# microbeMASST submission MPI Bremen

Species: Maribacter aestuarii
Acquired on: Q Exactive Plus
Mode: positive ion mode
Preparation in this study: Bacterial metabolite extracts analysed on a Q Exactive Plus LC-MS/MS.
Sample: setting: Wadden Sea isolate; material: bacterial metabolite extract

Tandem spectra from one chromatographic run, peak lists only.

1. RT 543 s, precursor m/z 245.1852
(67.078 4)
(69.070 4)
(86.097 100)
(125.961 3)
(135.945 11)
(153.956 5)
(157.965 7)
(161.960 20)
(175.976 9)
(177.956 7)
(179.971 9)
(203.971 4)
(221.930 7)
(221.982 3)

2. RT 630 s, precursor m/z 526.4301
(74.097 20)
(89.922 4)
(97.105 3)
(146.182 4)
(209.165 5)
(210.148 4)
(269.224 4)
(336.226 4)
(435.332 35)
(453.342 100)

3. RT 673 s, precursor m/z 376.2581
(74.097 23)
(83.891 6)
(353.136 8)
(358.200 7)
(376.259 100)

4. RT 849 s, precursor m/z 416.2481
(71.086 4)
(74.097 23)
(84.949 3)
(93.001 3)
(103.021 5)
(105.037 8)
(121.032 28)
(122.922 3)
(139.042 53)
(142.885 3)
(165.057 6)
(196.087 4)
(241.056 6)
(251.166 14)
(258.767 3)
(259.065 16)
(359.075 4)
(371.190 100)
(382.870 4)

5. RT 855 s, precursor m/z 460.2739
(67.953 6)
(71.086 4)
(74.097 11)
(89.060 4)
(93.000 3)
(103.021 3)
(105.037 14)
(121.032 18)
(139.042 14)
(147.047 14)
(149.063 11)
(165.057 28)
(183.068 21)
(209.084 11)
(217.161 16)
(233.157 4)
(251.167 11)
(277.181 11)
(286.737 3)
(303.092 11)
(353.182 5)
(415.216 100)

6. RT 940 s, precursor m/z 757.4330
(66.951 7)
(66.954 31)
(93.030 7)
(183.099 9)
(211.130 7)
(271.150 8)
(299.183 23)
(343.208 13)
(348.156 7)
(349.164 23)
(387.233 42)
(393.187 8)
(431.260 89)
(436.208 10)
(437.216 31)
(475.287 41)
(480.234 28)
(481.241 65)
(524.259 12)
(525.267 26)
(688.452 7)
(757.438 100)

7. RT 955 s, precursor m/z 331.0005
(98.984 100)
(174.991 5)
(176.988 12)

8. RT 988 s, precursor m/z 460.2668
(74.097 100)
(137.059 7)
(142.026 11)
(319.261 18)

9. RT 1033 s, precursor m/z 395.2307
(66.590 3)
(377.261 13)
(378.264 100)
(395.231 39)

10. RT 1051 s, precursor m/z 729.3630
(54.031 5)
(177.785 5)
(184.072 8)
(195.003 8)
(211.760 6)
(271.129 9)
(359.179 9)
(403.208 99)
(425.875 6)
(451.174 7)
(452.182 65)
(453.190 100)
(523.234 44)
(557.464 6)
(572.203 24)
(573.216 42)
(729.357 8)

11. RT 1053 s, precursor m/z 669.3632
(111.041 3)
(139.072 2)
(155.067 2)
(183.098 3)
(199.094 4)
(227.124 3)
(271.152 3)
(299.181 7)
(343.165 3)
(343.207 88)
(391.176 20)
(392.182 58)
(393.190 100)
(463.232 85)
(512.203 18)
(513.214 41)
(669.364 23)

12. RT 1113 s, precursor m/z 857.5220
(199.093 2)
(271.150 3)
(431.257 3)
(519.308 6)
(607.362 9)
(651.390 100)
(700.365 38)
(701.371 64)
(857.523 29)
